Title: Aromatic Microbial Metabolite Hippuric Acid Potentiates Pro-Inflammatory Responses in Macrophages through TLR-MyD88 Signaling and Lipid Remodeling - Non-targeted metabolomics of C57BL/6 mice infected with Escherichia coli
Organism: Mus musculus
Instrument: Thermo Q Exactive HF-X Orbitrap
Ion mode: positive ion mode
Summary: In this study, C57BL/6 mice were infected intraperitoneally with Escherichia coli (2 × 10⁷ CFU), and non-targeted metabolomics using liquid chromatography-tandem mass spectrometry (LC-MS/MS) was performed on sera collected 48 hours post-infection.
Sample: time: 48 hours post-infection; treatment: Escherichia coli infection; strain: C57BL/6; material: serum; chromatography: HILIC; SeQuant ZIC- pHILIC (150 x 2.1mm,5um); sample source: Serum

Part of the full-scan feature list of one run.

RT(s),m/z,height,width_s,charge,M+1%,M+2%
950,484.8276,5.2e5,7,-,-,-
950,546.8282,3.7e5,7,-,-,-
951,175.1194,5.7e5,16,-,-,-
952,62.9820,4.7e6,5,-,-,-
953,105.0426,2.3e6,3,-,-,-
956,128.9657,5.7e5,5,-,-,-
957,261.1215,4.5e5,35,-,-,-
957,256.0595,3.1e5,16,-,-,-
959,234.0776,5.0e6,36,-,-,-
959,128.9506,1.9e6,9,-,-,-
959,168.9411,3.0e5,17,-,-,-
960,128.9491,9.8e5,15,-,-,-
960,166.9754,3.3e5,24,-,-,-
961,128.9481,9.4e5,12,-,-,-
961,194.1157,3.9e5,22,-,-,-
961,560.8108,2.8e5,26,-,-,-
962,264.8995,5.0e6,24,-,-,-
962,118.0866,5.0e6,9,-,-,-
962,173.0789,1.3e6,21,-,-,-
962,128.9412,9.2e5,8,-,-,-
962,410.8824,7.2e5,20,-,-,-
962,578.8472,4.2e5,17,-,-,-
963,326.8740,1.9e6,21,-,-,-
963,392.8458,1.6e6,19,-,-,-
963,128.9417,1.4e6,15,-,-,-
963,698.7944,6.4e5,13,-,-,-
963,234.9238,5.2e5,16,-,-,-
963,665.8210,4.3e5,16,-,-,-
963,319.9041,4.1e5,17,-,-,-
963,381.9046,4.1e5,13,-,-,-
963,274.9183,3.9e5,16,-,-,-
963,605.7937,3.9e5,11,-,-,-
963,698.7688,3.8e5,13,-,-,-
963,234.9276,2.9e5,16,-,-,-
963,656.8032,2.9e5,15,-,-,-
964,432.8385,7.1e5,20,-,-,-
964,234.9130,5.4e5,15,-,-,-
964,230.9469,5.0e5,16,-,-,-
964,235.0809,4.1e5,35,-,-,-
964,634.8215,4.0e5,9,-,-,-
964,561.8302,3.5e5,10,-,-,-
964,190.9544,3.0e5,11,-,-,-
965,548.8663,2.4e6,15,1,11,-
965,676.8127,8.1e5,15,-,-,-
965,348.8819,6.7e5,21,-,-,-
965,261.9622,5.7e5,30,-,-,-
965,541.8206,4.8e5,13,-,-,-
965,497.8565,3.9e5,13,-,-,-
965,466.8564,3.8e5,11,-,-,-
965,169.9805,3.1e5,17,-,-,-
965,320.9049,3.0e5,12,-,-,-
965,420.8678,3.0e5,17,-,-,-
965,340.8952,3.0e5,9,-,-,-
966,252.9289,4.8e6,16,1,3,-
966,402.8832,4.3e6,15,1,7,-
966,424.8651,4.1e6,15,1,7,-
966,286.8815,3.3e6,21,-,-,-
966,442.9017,2.3e6,16,1,8,-
966,592.8043,1.9e6,11,-,-,-
966,530.8297,1.7e6,15,-,-,-
966,358.8933,1.3e6,13,-,-,-
966,654.8307,1.3e6,15,-,-,-
966,636.7942,1.2e6,13,-,-,-
966,694.8492,1.0e6,12,-,-,-
966,614.8123,1.0e6,15,-,-,-
966,212.0333,9.9e5,20,-,-,-
966,157.0839,9.2e5,15,-,-,-
966,590.8574,8.3e5,9,-,-,-
966,663.8491,8.0e5,15,-,-,-
966,466.8434,7.7e5,11,-,-,-
966,643.8394,7.5e5,11,-,-,-
966,58.7291,7.3e5,17,-,-,-
966,68.7266,6.6e5,16,-,-,-
966,494.8649,6.1e5,21,-,-,-
966,499.8291,5.9e5,11,-,-,-
966,239.0894,5.6e5,20,-,-,-
966,68.7272,5.5e5,16,-,-,-
966,104.0086,5.4e5,22,-,-,-
966,581.8393,5.2e5,12,-,-,-
966,612.8396,4.8e5,11,-,-,-
966,727.8218,4.5e5,9,-,-,-
966,539.8477,4.2e5,8,-,-,-
966,301.1415,3.7e5,22,-,-,-
966,537.8754,3.6e5,10,-,-,-
966,335.1259,3.4e5,19,-,-,-
966,519.8383,3.2e5,13,-,-,-
966,398.8859,3.1e5,15,-,-,-
966,498.8102,3.1e5,16,-,-,-
966,282.9101,2.9e5,20,-,-,-
966,102.9746,2.9e5,11,-,-,-
966,129.3806,2.9e5,17,-,-,-
966,747.8314,2.8e5,11,-,-,-
968,552.8117,5.8e6,13,1,7,5
968,526.8843,5.2e6,15,1,10,6
968,464.8838,2.8e6,15,-,-,-
968,486.8657,2.6e6,15,-,-,-
968,632.8487,2.0e6,15,1,8,-
968,570.8482,1.9e6,15,-,-,-
968,508.8477,1.7e6,15,1,9,-
968,610.8667,1.5e6,15,1,11,-
968,716.8312,1.3e6,12,1,15,-
968,592.8301,1.3e6,13,-,-,-
968,658.7762,1.2e6,16,-,-,-
968,314.9033,1.1e6,17,-,-,-
968,58.7286,8.4e5,17,-,-,-
968,621.8576,8.3e5,12,-,-,-
968,674.8399,8.0e5,10,-,-,-
968,393.8649,7.1e5,16,-,-,-
968,705.8400,7.0e5,9,-,-,-
968,435.8562,6.8e5,13,-,-,-
968,720.7765,5.9e5,9,-,-,-
968,370.8640,5.9e5,18,-,-,-
968,601.8483,5.5e5,13,-,-,-
968,559.8569,4.8e5,12,-,-,-
968,354.8960,4.6e5,15,-,-,-
968,696.8220,4.5e5,9,-,-,-
968,413.8609,4.4e5,12,-,-,-
968,738.8131,4.4e5,15,-,-,-
968,85.2193,3.7e5,15,-,-,-
968,528.8566,3.2e5,13,-,-,-
968,85.2201,2.9e5,15,-,-,-
969,579.8663,7.1e5,11,-,-,-
969,234.9253,6.3e5,18,-,-,-
969,685.8307,5.6e5,12,-,-,-
969,274.9196,5.1e5,12,-,-,-
969,413.8740,5.0e5,12,-,-,-
969,360.8788,4.3e5,15,-,-,-
969,517.8657,4.1e5,11,-,-,-
970,147.9985,8.9e5,21,-,-,-
970,168.9505,6.7e5,16,-,-,-
970,168.9511,6.1e5,15,-,-,-
971,78.9559,2.5e6,4,-,-,-
971,216.0670,4.3e5,33,-,-,-
971,360.9234,3.6e5,13,-,-,-
971,168.9530,3.2e5,16,-,-,-
972,114.0917,5.3e6,15,-,-,-
972,126.0553,4.3e5,26,-,-,-
972,326.8999,3.5e5,20,-,-,-
973,128.9577,1.1e6,6,-,-,-
973,62.9816,1.0e6,6,-,-,-
973,128.9422,9.5e5,12,-,-,-
973,128.9457,6.9e5,11,-,-,-
973,86.9089,3.5e5,13,-,-,-
974,128.9569,2.4e6,11,-,-,-
974,396.8491,2.2e6,9,-,-,-
974,462.8210,1.3e6,9,-,-,-
974,502.8137,7.0e5,9,-,-,-
974,568.7854,5.3e5,8,-,-,-
974,418.8572,4.6e5,7,-,-,-
975,290.8847,5.7e6,10,1,3,6
975,356.8565,3.2e6,9,-,-,-
975,334.8745,1.1e6,10,-,-,-
975,396.8751,6.2e5,9,-,-,-
975,542.8581,5.0e5,10,-,-,-
975,440.8388,3.3e5,8,-,-,-
976,312.8925,1.4e6,9,-,-,-
976,290.9105,1.2e6,9,-,-,-
976,228.9103,8.7e5,11,-,-,-
976,224.9129,6.5e5,10,-,-,-
976,374.8931,6.3e5,10,-,-,-
976,268.9028,3.9e5,10,-,-,-
976,144.9309,3.3e5,9,-,-,-
978,280.8734,1.1e6,10,-,-,-
978,186.9185,7.6e5,10,-,-,-
978,302.8554,4.9e5,9,-,-,-
979,372.8305,9.9e5,8,-,-,-
979,84.9115,6.3e5,18,-,-,-
979,478.7950,4.6e5,9,-,-,-
979,342.8479,3.0e5,11,-,-,-
979,350.8485,2.9e5,9,-,-,-
980,118.0866,5.2e6,16,-,-,-
980,122.0815,3.7e6,8,-,-,-
980,266.8661,2.7e6,10,-,-,-
980,306.8586,1.5e6,9,-,-,-
980,258.8915,1.5e6,10,-,-,-
980,412.8231,6.1e5,8,-,-,-
980,328.8665,5.3e5,8,-,-,-
981,200.8944,3.4e6,9,-,-,-
981,122.9458,1.7e6,12,-,-,-
981,80.9540,1.1e6,12,-,-,-
981,428.7971,3.8e5,8,-,-,-
981,202.8925,3.7e5,11,-,-,-
981,268.8643,3.6e5,8,-,-,-
982,79.9899,3.9e6,9,1,3,-
982,156.0772,3.3e6,6,-,-,-
982,172.1336,1.7e6,6,-,-,-
982,388.8044,4.3e5,8,-,-,-
982,306.8845,4.2e5,9,-,-,-
982,244.8842,3.2e5,10,-,-,-
982,494.7691,2.9e5,7,-,-,-
983,236.9095,2.6e6,15,-,-,-
983,322.8325,7.7e5,9,-,-,-
983,284.8382,3.1e5,10,-,-,-
984,282.8400,1.5e6,10,-,-,-
984,322.8584,3.7e5,11,-,-,-
984,404.7783,3.1e5,8,-,-,-
985,216.8683,1.3e6,12,-,-,-
985,338.8066,5.0e5,14,-,-,-
987,59.0607,2.1e6,35,-,-,-
987,218.8664,2.8e5,12,-,-,-
988,96.9280,3.1e6,14,-,-,-
988,138.9198,1.9e6,12,-,-,-
988,298.8140,1.0e6,14,-,-,-
988,354.7805,3.9e5,12,-,-,-
988,81.9881,3.5e5,22,-,-,-
988,288.0073,3.3e5,15,-,-,-
988,420.7521,2.9e5,10,-,-,-
989,118.0866,5.5e6,20,-,-,-
989,214.9276,5.5e6,16,1,1,7
989,78.9558,3.9e6,8,-,-,-
989,252.8835,2.5e6,19,-,-,-
989,172.1336,2.0e6,11,-,-,-
989,232.0410,6.5e5,20,1,12,-
989,198.9233,5.7e5,16,-,-,-
989,254.8815,3.5e5,18,-,-,-
989,300.8121,2.8e5,15,-,-,-
990,194.0850,4.5e6,16,-,-,-
990,243.9812,1.1e6,15,1,5,12
990,277.0954,6.1e5,30,1,17,-
990,314.7879,5.0e5,10,-,-,-
990,232.8423,3.5e5,10,-,-,-
990,338.8325,3.0e5,11,-,-,-
991,176.9746,3.9e5,9,-,-,-
992,88.0760,5.1e6,36,-,-,-
992,290.8393,1.1e6,15,-,-,-
993,79.9900,3.2e6,8,-,-,-
993,328.7953,3.9e5,13,-,-,-
995,104.0709,5.2e6,25,-,-,-
995,194.0851,5.0e6,6,-,-,-
995,198.9538,1.9e6,5,-,-,-
996,59.0607,2.0e6,13,-,-,-
997,312.8213,6.9e5,18,-,-,-
997,350.7772,3.0e5,16,-,-,-
998,114.0918,5.7e6,10,-,-,-
998,274.8654,1.3e6,23,-,-,-
998,334.8032,3.4e5,20,-,-,-
998,488.7858,3.1e5,10,-,-,-
999,173.0813,7.3e5,60,-,-,-
999,212.0895,4.3e5,31,-,-,-
1000,217.1076,2.5e6,47,-,-,-
1000,296.8474,5.4e5,14,-,-,-
1000,450.8297,4.6e5,11,-,-,-
1000,428.8478,4.3e5,11,-,-,-
1000,472.8117,3.6e5,10,-,-,-
1001,194.0851,5.9e6,6,-,-,-
1001,198.9537,4.2e6,7,-,-,-
1001,172.1337,2.1e6,8,-,-,-
1003,114.0917,6.0e6,8,-,-,-
1003,280.8735,4.2e5,13,-,-,-
1004,104.0709,6.7e6,8,-,-,-
1004,122.0815,5.7e6,22,-,-,-
1005,156.0772,4.1e6,23,-,-,-
1005,258.8916,9.0e5,15,-,-,-
1005,434.8558,7.1e5,15,-,-,-
1005,390.8917,4.2e5,21,-,-,-
1005,456.8378,3.8e5,10,-,-,-
1006,198.9537,6.8e6,5,-,-,-
1006,171.1133,4.2e6,15,-,-,-
1006,412.8737,9.8e5,15,-,-,-
1007,61.0400,1.7e6,21,-,-,-
1007,128.9539,5.3e5,25,-,-,-
1008,114.0917,6.4e6,20,-,-,-
1008,156.0772,4.1e6,16,-,-,-
1008,64.0161,7.2e5,38,-,-,-
1008,176.9674,3.4e5,39,-,-,-
1011,220.9357,2.4e6,49,-,-,-
1011,242.9176,8.9e5,27,-,-,-
1012,594.8460,3.9e5,34,-,-,-
1012,147.0768,3.9e5,127,-,-,-
1012,440.8637,3.3e5,26,-,-,-
1013,59.0607,2.0e6,18,-,-,-
1013,173.0813,7.8e5,8,-,-,-
1013,418.8817,7.8e5,34,-,-,-
1013,195.1233,6.0e5,59,-,-,-
1015,135.1019,2.9e6,10,-,-,-
1015,61.0400,1.8e6,9,-,-,-
1016,396.8997,1.6e6,65,-,-,-
1017,212.0895,5.7e5,24,-,-,-
1019,88.0760,5.0e6,8,-,-,-
1020,118.0866,5.9e6,21,-,-,-
1023,61.0400,1.8e6,16,-,-,-
1025,172.1337,2.4e6,33,-,-,-
1025,144.0659,4.2e5,281,-,-,-
1028,114.0917,6.2e6,11,-,-,-
1030,118.0866,6.1e6,16,-,-,-
1031,572.8640,7.1e5,76,-,-,-
1031,176.9761,3.0e5,40,-,-,-
1032,374.9177,2.7e6,133,-,-,-
1033,135.1019,3.2e6,93,-,-,-
1033,217.1076,2.9e6,53,-,-,-
1033,280.9942,7.6e5,143,1,16,-
1033,195.1233,5.5e5,9,-,-,-
1036,239.1395,4.2e6,19,-,-,-
1036,196.0808,3.8e5,156,-,-,-
1038,416.8739,3.1e5,102,-,-,-
1038,176.9675,3.0e5,34,-,-,-
1042,122.0815,7.0e6,22,-,-,-
1042,118.0866,5.7e6,33,-,-,-
1042,88.0760,4.9e6,17,-,-,-
1044,217.9983,1.3e6,148,-,-,-
1045,130.0502,3.6e5,155,-,-,-
1047,61.0400,2.0e6,14,-,-,-
1050,164.0673,3.1e5,150,-,-,-
1053,59.0607,1.9e6,5,-,-,-
1053,61.0400,1.8e6,5,-,-,-
1053,550.8820,8.9e5,128,-,-,-
1058,114.0917,6.3e6,34,-,-,-
1058,217.1076,2.9e6,32,-,-,-
1059,88.0760,5.0e6,20,-,-,-
1059,195.1233,5.6e5,51,-,-,-
1061,239.1395,4.4e6,26,-,-,-
1062,212.1003,8.9e5,7,-,-,-
1063,122.0815,6.5e6,5,-,-,-
1063,178.9759,5.3e5,144,-,-,-
1064,212.1016,7.1e5,140,-,-,-
1065,59.0607,2.0e6,19,1,4,-
1066,61.0400,1.8e6,15,-,-,-
1069,210.0801,3.2e5,142,-,-,-
1071,122.0815,6.5e6,7,-,-,-
1071,88.0760,4.8e6,8,-,-,-
1071,212.0907,6.7e5,22,-,-,-
1072,198.9537,6.1e6,69,-,-,-
1073,118.0866,5.8e6,14,-,-,-
1073,171.1133,5.0e6,86,-,-,-
1074,172.1336,2.1e6,20,-,-,-
1074,61.0400,1.7e6,15,-,-,-
1074,126.0553,4.2e5,196,-,-,-
1076,122.0815,6.7e6,23,-,-,-
1076,176.9676,3.5e5,27,-,-,-
1079,114.0917,5.9e6,7,-,-,-
1079,88.0759,5.1e6,7,-,-,-
1080,123.0407,9.3e5,114,-,-,-
1084,114.0918,5.8e6,7,-,-,-
1087,88.0760,5.2e6,8,-,-,-
1087,172.1336,2.0e6,14,-,-,-
1087,61.0400,1.8e6,9,-,-,-
1088,195.1232,5.2e5,5,-,-,-
1088,353.9390,3.1e5,98,-,-,-
1090,119.0859,3.1e5,137,-,-,-
1090,168.0693,3.0e5,106,-,-,-
1091,239.1395,4.7e6,27,-,-,-
1095,172.1337,1.9e6,17,-,-,-
1095,254.9490,3.3e5,136,-,-,-
1095,398.8759,3.2e5,132,-,-,-
1095,220.1827,3.2e5,179,-,-,-
1095,215.0946,3.0e5,121,-,-,-
1096,158.9611,7.9e5,101,-,-,-
1096,214.0996,6.8e5,141,-,-,-
1096,104.1073,3.0e5,9,-,-,-
1098,88.0760,4.9e6,10,-,-,-
1098,212.0897,7.2e5,49,-,-,-
1098,176.9673,3.6e5,24,-,-,-
1099,61.0400,1.8e6,14,-,-,-
1099,199.9876,3.1e5,135,-,-,-
1100,195.1233,5.1e5,22,-,-,-
1100,176.9680,3.9e5,16,-,-,-
1100,196.0025,3.0e5,140,-,-,-
1100,374.9055,2.9e5,118,-,-,-
1102,118.0866,5.4e6,6,-,-,-
1103,177.9750,4.5e5,146,-,-,-
1105,213.0954,5.4e5,138,-,-,-
1105,550.8695,2.9e5,98,-,-,-
1108,59.0607,1.9e6,19,-,-,-
1109,122.0815,6.5e6,13,-,-,-
1111,214.0913,4.1e6,148,-,-,-
1111,53.0235,6.5e5,150,-,-,-
1111,552.8582,5.2e5,70,-,-,-
1112,171.1132,5.3e6,42,-,-,-
1112,53.0231,8.6e5,153,-,-,-
1112,376.8938,7.6e5,90,-,-,-
1112,176.9673,3.4e5,26,-,-,-
1113,354.9399,2.9e5,114,-,-,-
1114,114.0917,5.9e6,17,-,-,-
1114,239.1395,5.0e6,26,-,-,-
1114,172.1336,2.0e6,7,-,-,-
1114,127.0757,3.3e5,121,-,-,-
1115,118.0866,5.7e6,32,-,-,-
1115,61.0400,1.7e6,15,-,-,-
1115,239.9676,3.2e5,133,-,-,-
1116,122.0815,6.2e6,9,-,-,-
1119,528.9002,1.3e6,111,-,-,-
1119,195.1232,4.4e5,11,-,-,-
1119,176.9672,3.1e5,16,-,-,-
1120,88.0759,4.5e6,5,-,-,-
1120,212.0901,8.1e5,32,-,-,-
1121,158.9611,7.8e5,38,-,-,-
1123,394.8920,4.0e5,113,-,-,-
1124,59.0607,1.9e6,18,-,-,-
1125,122.0815,5.7e6,6,-,-,-
1125,114.0917,5.6e6,5,-,-,-
1125,88.0759,4.7e6,7,-,-,-
1125,259.9669,6.7e5,135,-,-,-
1125,195.0884,6.4e5,167,1,11,-
1127,239.1395,5.1e6,6,-,-,-
1127,552.8456,4.4e5,110,-,-,-
1127,195.1232,4.2e5,16,-,-,-
1127,369.9623,3.0e5,116,-,-,-
1128,123.0406,8.4e5,42,-,-,-
1129,176.9762,3.4e5,34,-,-,-
1129,257.9782,3.3e5,116,-,-,-
